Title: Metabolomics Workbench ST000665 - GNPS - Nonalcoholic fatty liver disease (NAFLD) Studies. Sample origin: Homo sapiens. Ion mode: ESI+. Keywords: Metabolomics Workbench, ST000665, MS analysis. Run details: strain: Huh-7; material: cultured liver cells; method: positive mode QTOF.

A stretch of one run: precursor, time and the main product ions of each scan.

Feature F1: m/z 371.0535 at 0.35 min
268.250 1000, 195.025 361, 116.961 288, 129.050 178, 268.943 77, 195.048 66, 100.110 31

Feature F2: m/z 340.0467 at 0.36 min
179.040 1000, 177.043 372, 181.036 289, 71.039 128, 88.064 128, 287.045 93, 90.061 76, 234.044 62, 73.036 61, 232.045 49, 285.049 41, 196.066 36, 107.086 21

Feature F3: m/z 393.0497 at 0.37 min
179.041 1000, 177.041 420, 287.045 404, 232.041 292, 181.037 211, 285.046 187, 149.026 159, 357.013 153, 340.054 117, 105.091 107, 88.064 100, 355.022 87, 71.039 67, 234.036 62, 233.939 53, 230.046 53, 197.962 49, 338.049 43

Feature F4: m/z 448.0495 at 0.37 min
179.040 1000, 287.045 967, 181.037 791, 289.045 551, 177.043 412, 340.043 371, 234.042 360, 342.038 347, 340.061 268, 285.049 259, 196.065 215, 342.060 189, 198.056 168, 90.062 121, 288.015 116, 390.109 101, 73.035 73, 371.932 66

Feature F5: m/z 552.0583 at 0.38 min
112.896 1000, 292.877 992, 372.018 663, 469.758 465, 454.145 366, 136.940 341, 450.799 273, 215.842 252, 336.681 236, 114.891 230, 114.898 207, 208.017 186, 371.777 166, 116.889 139, 191.978 119, 138.938 101, 451.813 91, 360.734 82

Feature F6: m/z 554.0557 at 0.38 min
294.871 1000, 112.895 932, 114.894 796, 234.916 733, 292.879 712, 260.757 705, 310.851 367, 218.942 308, 136.940 268, 355.077 235, 194.003 232, 299.870 216, 138.935 196, 193.991 174, 381.958 163, 336.701 153, 292.862 142, 358.078 79

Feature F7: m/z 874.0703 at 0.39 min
234.916 1000, 316.919 948, 332.900 768, 136.941 529, 677.886 495, 414.900 459, 292.877 440, 504.807 397, 595.879 394, 578.734 388, 284.812 363, 693.842 344, 776.693 343, 579.914 333, 480.932 320, 236.911 308, 318.924 302, 586.825 298

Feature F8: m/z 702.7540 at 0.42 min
604.777 1000, 506.802 688, 310.848 580, 702.755 395, 308.851 308, 332.893 272, 234.917 261, 408.824 204, 504.804 141, 334.893 136, 602.778 96, 136.940 93, 212.871 75, 406.828 73, 236.915 65, 114.892 57, 210.874 51, 112.896 47

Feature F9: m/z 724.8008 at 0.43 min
332.895 1000, 528.849 855, 626.825 829, 234.917 640, 724.799 344, 430.872 316, 136.940 172

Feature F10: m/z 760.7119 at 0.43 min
760.713 1000, 564.759 810, 662.742 644, 466.784 541, 308.849 475, 580.733 461, 292.873 450, 294.870 343, 234.916 323, 332.895 294, 482.756 258, 316.921 227, 286.802 219, 490.830 197, 384.780 179, 310.847 175, 136.939 171, 504.797 168

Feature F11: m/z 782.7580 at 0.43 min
586.805 1000, 782.759 920, 488.829 795, 308.850 643, 602.780 570, 292.877 540, 684.783 419, 504.803 363, 332.895 355, 234.918 228, 390.854 212, 316.921 174, 406.825 169, 136.941 114, 512.877 114, 610.851 100, 112.896 91, 210.873 88

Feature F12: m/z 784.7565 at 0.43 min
784.754 1000, 588.807 940, 490.829 590, 310.846 437, 604.777 383, 686.783 354, 294.873 350, 506.806 317, 332.894 301, 308.848 272, 292.877 230, 234.919 224, 392.904 193, 488.831 171, 586.808 152, 408.828 143, 316.921 142, 334.893 137

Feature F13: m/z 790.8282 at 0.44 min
316.920 1000, 790.827 927, 594.873 845, 610.851 698, 512.872 646, 496.900 614, 332.894 554, 234.916 525, 414.897 479, 692.857 377, 218.943 238, 136.940 198, 398.920 129, 528.848 115, 300.947 88, 626.830 70, 308.851 37, 602.786 35

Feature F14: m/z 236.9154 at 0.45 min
138.939 1000, 136.941 570, 236.917 172, 176.875 27, 116.970 21

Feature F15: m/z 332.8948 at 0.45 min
136.941 1000, 234.918 490, 332.895 151

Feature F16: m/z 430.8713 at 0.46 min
136.940 1000, 234.917 983, 332.894 642, 430.872 100

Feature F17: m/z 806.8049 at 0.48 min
610.853 1000, 332.893 828, 806.799 813, 512.875 687, 234.918 459, 414.898 347, 316.922 293, 626.823 291, 528.852 285, 708.833 247, 746.780 132, 430.871 127, 218.946 110, 136.938 98, 746.686 94, 708.810 76, 415.016 60, 746.711 48

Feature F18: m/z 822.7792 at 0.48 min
626.825 1000, 528.845 925, 332.895 664, 234.919 413, 822.770 205, 430.862 156, 724.749 125, 724.711 118, 724.817 106, 626.731 93, 136.940 91, 430.882 89, 372.823 81, 468.809 80, 664.710 60, 528.751 59, 430.927 48, 176.872 43

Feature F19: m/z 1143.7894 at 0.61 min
393.286 1000, 768.537 778, 376.259 509, 751.511 299, 1143.790 183

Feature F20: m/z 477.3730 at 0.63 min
477.371 1000, 378.266 501, 377.263 246, 376.265 65, 100.113 53, 101.116 28, 294.197 22, 302.188 22, 303.191 22, 304.189 20, 293.206 14, 378.118 11

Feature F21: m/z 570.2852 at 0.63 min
195.036 1000, 570.289 798, 116.969 130, 134.979 26, 376.261 21

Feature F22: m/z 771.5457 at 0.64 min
377.263 1000, 378.265 956, 395.292 437, 394.289 436, 376.259 413, 379.268 400, 771.547 357, 396.297 207, 393.289 196, 754.519 151, 378.192 21, 398.247 20

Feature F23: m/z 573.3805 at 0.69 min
573.379 1000, 198.128 642, 513.184 136, 415.217 89, 195.034 52, 91.055 41, 376.262 38, 198.186 37, 414.219 35, 181.103 31, 337.107 29, 453.177 25, 196.041 23, 197.042 21, 409.158 20, 513.094 17, 537.186 17, 429.142 16

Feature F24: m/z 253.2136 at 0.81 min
195.036 1000, 116.968 647, 59.063 373, 183.101 67, 134.978 62, 141.054 35, 114.952 32, 235.203 27, 88.937 25

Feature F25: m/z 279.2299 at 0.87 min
98.976 1000, 158.996 699, 201.046 472, 159.033 371, 149.024 307, 219.055 171, 279.230 113, 219.090 78, 219.017 73, 177.007 60, 173.052 46, 177.045 44, 116.986 34, 205.088 30, 158.011 24, 261.222 22, 54.988 21, 171.034 21

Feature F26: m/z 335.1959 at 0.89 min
335.197 1000, 59.063 104, 256.959 89, 210.040 51, 317.209 34, 100.111 21, 317.285 21, 209.033 17, 318.225 17, 293.987 16, 274.876 8

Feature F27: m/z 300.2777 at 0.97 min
300.278 1000, 58.067 242, 140.143 218, 235.166 95, 209.151 76, 263.733 73, 275.197 40, 283.176 36, 259.063 24, 261.182 21, 259.167 17, 240.139 15, 291.757 14, 57.073 13, 123.121 11, 55.058 11, 153.090 9, 127.074 8

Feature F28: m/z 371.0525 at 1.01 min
59.063 1000, 195.038 870, 116.971 442, 353.035 418, 268.946 389, 268.260 389, 288.168 302, 311.015 209, 311.147 209, 329.009 161, 116.981 64, 310.900 52, 310.989 52

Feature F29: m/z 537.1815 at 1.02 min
195.036 1000, 537.180 181, 116.969 140, 417.164 64, 134.984 32, 433.013 29, 337.208 26, 499.225 23, 477.192 23

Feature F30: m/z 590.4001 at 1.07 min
590.399 1000, 581.893 149, 555.292 123, 291.237 88, 313.276 87, 510.433 82, 133.087 65, 177.112 47, 516.305 41, 247.205 32, 175.094 31, 573.372 28, 530.281 27, 89.062 27, 221.139 27, 493.412 26, 532.274 26, 121.065 25
